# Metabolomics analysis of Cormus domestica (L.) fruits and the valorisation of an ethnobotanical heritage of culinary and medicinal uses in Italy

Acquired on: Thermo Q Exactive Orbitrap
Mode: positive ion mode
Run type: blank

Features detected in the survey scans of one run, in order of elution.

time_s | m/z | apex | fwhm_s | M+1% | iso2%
343 | 636.343 | 3.9e5 | 2 | - | -
343 | 622.364 | 3.4e5 | 2 | - | -
343 | 641.299 | 3.0e5 | 2 | - | -
344 | 130.965 | 6.2e5 | 2 | - | -
344 | 109.101 | 2.4e6 | 38 | - | -
344 | 141.091 | 1.2e6 | 373 | - | -
344 | 274.201 | 3.5e5 | 10 | - | -
345 | 127.112 | 8.1e5 | 30 | - | -
345 | 173.117 | 7.9e5 | 36 | - | -
345 | 267.120 | 1.3e6 | 5 | - | -
345 | 262.165 | 6.2e5 | 4 | - | -
345 | 290.196 | 3.5e5 | 4 | - | -
346 | 251.125 | 1.1e6 | 10 | - | -
346 | 215.070 | 5.7e5 | 6 | - | -
346 | 199.144 | 5.4e5 | 6 | - | -
346 | 276.180 | 3.0e5 | 9 | - | -
346 | 262.201 | 5.9e5 | 6 | - | -
346 | 130.965 | 6.9e5 | 4 | - | -
347 | 195.099 | 2.5e6 | 10 | 11 | -
347 | 239.125 | 2.0e6 | 6 | - | -
347 | 202.180 | 4.6e5 | 9 | - | -
347 | 237.052 | 3.1e5 | 6 | - | -
347 | 253.104 | 6.1e5 | 14 | - | -
348 | 153.054 | 5.0e5 | 6 | - | -
348 | 139.039 | 4.3e5 | 21 | - | -
348 | 165.091 | 3.3e5 | 4 | - | -
348 | 180.073 | 2.8e5 | 160 | - | -
348 | 342.264 | 1.3e6 | 5 | 21 | -
348 | 198.149 | 2.9e5 | 12 | - | -
349 | 101.096 | 7.2e5 | 66 | - | -
350 | 208.191 | 1.4e6 | 9 | - | -
350 | 197.078 | 9.1e5 | 12 | - | -
350 | 274.171 | 5.0e5 | 9 | - | -
350 | 233.114 | 3.5e5 | 8 | - | -
350 | 384.274 | 3.0e5 | 3 | - | -
350 | 225.148 | 2.9e5 | 19 | - | -
350 | 107.070 | 1.2e6 | 20 | - | -
350 | 175.096 | 3.8e5 | 17 | - | -
350 | 125.096 | 1.3e6 | 39 | - | -
350 | 180.159 | 6.3e5 | 9 | - | -
